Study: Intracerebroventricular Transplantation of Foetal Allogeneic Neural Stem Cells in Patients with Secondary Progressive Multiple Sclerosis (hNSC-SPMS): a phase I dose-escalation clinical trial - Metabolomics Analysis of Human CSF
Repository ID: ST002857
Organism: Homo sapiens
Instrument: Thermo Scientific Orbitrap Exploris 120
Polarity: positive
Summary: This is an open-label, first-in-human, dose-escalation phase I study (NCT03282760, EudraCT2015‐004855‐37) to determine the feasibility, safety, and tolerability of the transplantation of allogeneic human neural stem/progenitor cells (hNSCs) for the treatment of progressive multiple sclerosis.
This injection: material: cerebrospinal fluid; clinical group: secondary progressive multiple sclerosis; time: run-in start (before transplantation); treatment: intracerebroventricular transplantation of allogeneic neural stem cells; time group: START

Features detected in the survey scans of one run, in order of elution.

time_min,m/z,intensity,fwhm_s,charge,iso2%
0.68,310.952,1.3e5,1,-,-
0.68,786.633,7.3e5,1,-,-
0.68,152.032,7.2e5,2,-,-
0.68,614.754,7.1e5,1,-,-
0.68,728.675,7.0e5,1,-,-
0.68,786.437,6.8e5,2,-,-
0.68,550.805,6.7e5,1,-,-
0.68,164.029,6.6e5,2,-,-
0.68,436.884,6.2e5,1,-,-
0.68,788.630,6.1e5,1,-,-
0.68,842.594,5.9e5,1,-,-
0.68,544.617,5.8e5,2,-,-
0.68,608.764,5.7e5,1,-,-
0.68,506.626,5.7e5,2,-,-
0.68,848.586,5.3e5,1,-,-
0.68,784.636,5.3e5,1,-,-
0.68,730.671,5.0e5,1,-,-
0.68,666.722,4.3e5,1,-,-
0.68,798.417,4.2e5,2,-,-
0.68,904.547,4.1e5,1,-,-
0.68,556.795,4.1e5,1,-,-
0.68,902.550,4.0e5,1,-,-
0.68,434.887,3.9e5,1,-,-
0.68,185.032,3.8e5,1,-,-
0.68,790.627,3.5e5,1,-,-
0.68,510.817,3.3e5,1,-,-
0.68,796.420,3.1e5,2,-,-
0.68,800.414,3.1e5,1,-,-
0.68,674.710,3.0e5,1,-,-
0.68,788.434,3.0e5,1,-,-
0.68,189.135,3.0e5,1,-,-
0.68,658.705,3.0e5,2,-,-
0.68,444.673,3.0e5,2,-,-
0.68,898.360,2.7e5,1,-,-
0.68,850.583,2.6e5,1,-,-
0.68,840.401,2.4e5,1,-,-
0.68,554.602,2.1e5,2,-,-
0.68,512.814,1.9e5,1,-,-
0.68,544.783,1.7e5,2,-,-
0.68,862.562,1.7e5,1,-,-
0.68,802.411,1.5e5,1,-,-
0.68,486.825,1.3e5,2,-,-
0.68,794.423,1.3e5,2,-,-
0.69,726.677,5.5e5,1,-,-
0.69,499.033,4.4e5,2,-,-
0.69,90.055,3.7e5,3,-,-
0.69,231.145,3.6e5,1,-,-
0.69,616.947,3.6e5,1,-,-
0.69,211.019,2.8e5,2,-,-
0.69,276.119,2.5e5,1,-,-
0.69,263.008,2.4e5,1,-,-
0.69,103.039,1.6e5,2,-,-
0.69,238.967,7.2e5,1,-,-
0.69,228.122,5.9e5,1,-,-
0.69,115.063,5.0e5,1,-,-
0.69,233.063,4.4e5,1,-,-
0.69,335.095,2.0e5,1,-,-
0.69,133.074,2.0e5,1,-,-
0.70,83.022,6.2e5,1,-,-
0.70,146.118,4.3e5,1,-,-
0.70,245.136,2.7e5,2,-,-
0.70,579.171,2.1e5,2,-,-
0.70,170.033,1.8e5,2,-,-
0.70,255.096,1.7e5,1,-,-
0.70,235.079,1.6e5,2,-,-
0.70,505.153,1.3e5,2,-,-
0.70,244.079,5.9e5,2,-,-
0.70,173.042,4.2e5,1,-,-
0.70,204.087,3.1e5,1,-,-
0.70,247.092,2.3e5,2,-,-
0.70,310.113,1.8e5,4,-,-
0.70,269.074,1.6e5,1,-,-
0.70,129.055,1.2e5,4,-,-
0.70,99.044,8.7e4,3,-,-
0.71,171.113,7.5e5,1,-,-
0.71,153.066,7.4e5,1,-,-
0.71,158.118,7.1e5,1,-,-
0.71,189.073,6.8e5,2,-,-
0.71,72.081,6.6e5,1,-,-
0.71,291.070,5.8e5,1,-,-
0.71,256.093,5.7e5,1,-,-
0.71,211.069,5.7e5,1,-,-
0.71,157.097,5.4e5,1,-,-
0.71,148.060,5.4e5,1,-,-
0.71,233.113,5.1e5,1,-,-
0.71,163.123,5.1e5,1,-,-
0.71,283.140,5.0e5,1,-,-
0.71,257.074,4.9e5,1,-,-
0.71,417.062,4.8e5,1,-,-
0.71,274.092,4.6e5,1,-,-
0.71,247.129,4.0e5,1,-,-
0.71,349.062,3.9e5,1,-,-
0.71,245.077,3.7e5,1,-,-
0.71,212.999,3.5e5,1,-,-
0.71,228.087,3.4e5,1,-,-
0.71,153.041,3.4e5,1,-,-
0.71,295.059,3.3e5,1,-,-
0.71,290.160,3.3e5,1,-,-
0.71,259.983,3.0e5,1,-,-
0.71,440.046,3.0e5,1,-,-
0.71,226.045,2.9e5,1,-,-
0.71,158.154,2.7e5,1,-,-
0.71,367.150,2.7e5,1,-,-
0.71,229.032,2.7e5,1,-,-
0.71,148.097,2.7e5,1,-,-
0.71,192.024,2.5e5,1,-,-
0.71,186.185,2.4e5,1,-,-
0.71,261.144,2.4e5,1,-,-
0.71,206.012,2.2e5,1,-,-
0.71,218.988,2.1e5,1,-,-
0.71,186.112,2.0e5,1,-,-
0.71,250.105,2.0e5,1,-,-
0.71,201.160,1.8e5,1,-,-
0.71,154.969,1.8e5,1,-,-
0.71,280.958,1.7e5,1,-,-
0.71,165.013,1.5e5,1,-,-
0.71,176.066,1.3e5,1,-,-
0.71,186.076,1.3e5,1,-,-
0.71,190.071,1.2e5,2,-,-
0.71,251.014,1.1e5,1,-,-
0.71,246.091,1.1e5,1,-,-
0.71,173.078,6.3e5,1,-,-
0.71,232.154,5.5e5,1,-,-
0.71,271.227,3.4e5,66,-,-
0.71,96.045,3.2e5,1,-,-
0.71,193.097,3.0e5,2,-,-
0.71,175.048,2.3e5,2,-,-
0.71,106.050,1.8e5,2,-,-
0.71,316.212,1.8e5,1,-,-
0.71,172.040,1.6e5,1,-,-
0.71,94.065,1.6e5,2,-,-
0.71,146.081,1.5e5,3,-,-
0.71,256.263,1.5e5,67,-,-
0.71,175.002,1.2e5,2,-,-
0.71,292.103,9.7e4,3,-,-
0.71,147.065,8.2e4,2,-,-
0.71,272.020,3.3e5,1,-,-
0.71,102.055,2.8e5,4,-,-
0.71,148.043,2.6e5,1,-,-
0.71,128.071,1.8e5,4,-,-
0.71,294.002,1.6e5,1,-,-
0.71,176.029,1.4e5,1,-,-
0.71,447.117,1.2e5,67,-,-
0.71,373.025,1.2e5,1,-,-
0.71,151.035,1.1e5,4,-,-
0.71,143.034,9.9e4,4,-,-
0.72,231.084,6.4e5,2,-,-
0.72,445.120,5.6e5,68,-,-
0.72,168.063,1.6e5,1,-,-
0.72,310.876,1.3e5,1,-,-
0.72,190.946,1.3e5,1,-,-
0.72,308.879,1.1e5,2,-,-
0.72,306.863,9.6e4,1,-,-
0.72,233.982,8.5e4,1,-,-
0.72,273.097,8.2e4,65,-,-
0.72,207.014,7.6e4,1,-,-
0.72,521.136,7.2e4,65,-,-
0.72,266.849,6.5e4,1,-,-
0.72,424.872,6.4e4,1,-,-
0.72,616.948,5.7e4,1,-,-
0.72,319.973,4.7e4,2,-,-
0.72,140.068,5.1e5,2,-,-
0.72,477.146,2.6e5,11,-,-
0.72,261.131,2.4e5,3,-,-
0.72,210.050,2.4e5,2,-,-
0.72,195.123,1.2e5,2,-,-
0.72,308.955,9.6e4,2,-,-
0.72,575.105,9.2e4,2,1,-
0.72,156.042,7.9e4,2,-,-
0.72,552.802,7.8e4,2,-,-
0.72,192.961,7.7e4,1,-,-
0.72,498.837,6.8e4,2,-,-
0.72,324.808,6.7e4,2,-,-
0.72,441.188,6.7e4,4,-,-
0.72,183.087,5.8e4,2,-,-
0.72,221.042,4.8e4,1,-,-
0.72,270.798,4.6e4,4,-,-
0.72,668.719,4.4e4,2,-,-
0.73,267.995,5.6e4,2,-,-
0.73,388.712,5.2e4,3,-,-
0.73,649.124,4.7e4,2,-,-
0.73,390.709,4.5e4,3,-,-
0.73,446.120,1.9e5,66,-,-
0.73,265.998,1.7e5,2,-,-
0.73,434.691,7.5e4,5,-,-
0.73,405.107,5.6e4,10,-,-
0.74,230.021,9.8e4,2,-,-
0.74,171.149,1.5e5,68,-,-
0.74,239.149,6.0e4,4,-,-
0.75,478.146,9.2e4,10,-,-
0.75,275.110,8.3e4,3,-,-
0.75,188.071,5.4e4,6,-,-
0.75,479.143,5.0e4,10,-,-
0.75,582.207,4.9e4,4,-,-
0.75,207.110,4.7e4,2,-,-
0.75,491.162,3.9e4,5,-,-
0.76,147.003,3.1e5,2,-,-
0.76,185.128,1.8e5,3,1,-
0.76,205.097,7.0e4,6,-,-
0.76,149.019,5.8e4,5,-,-
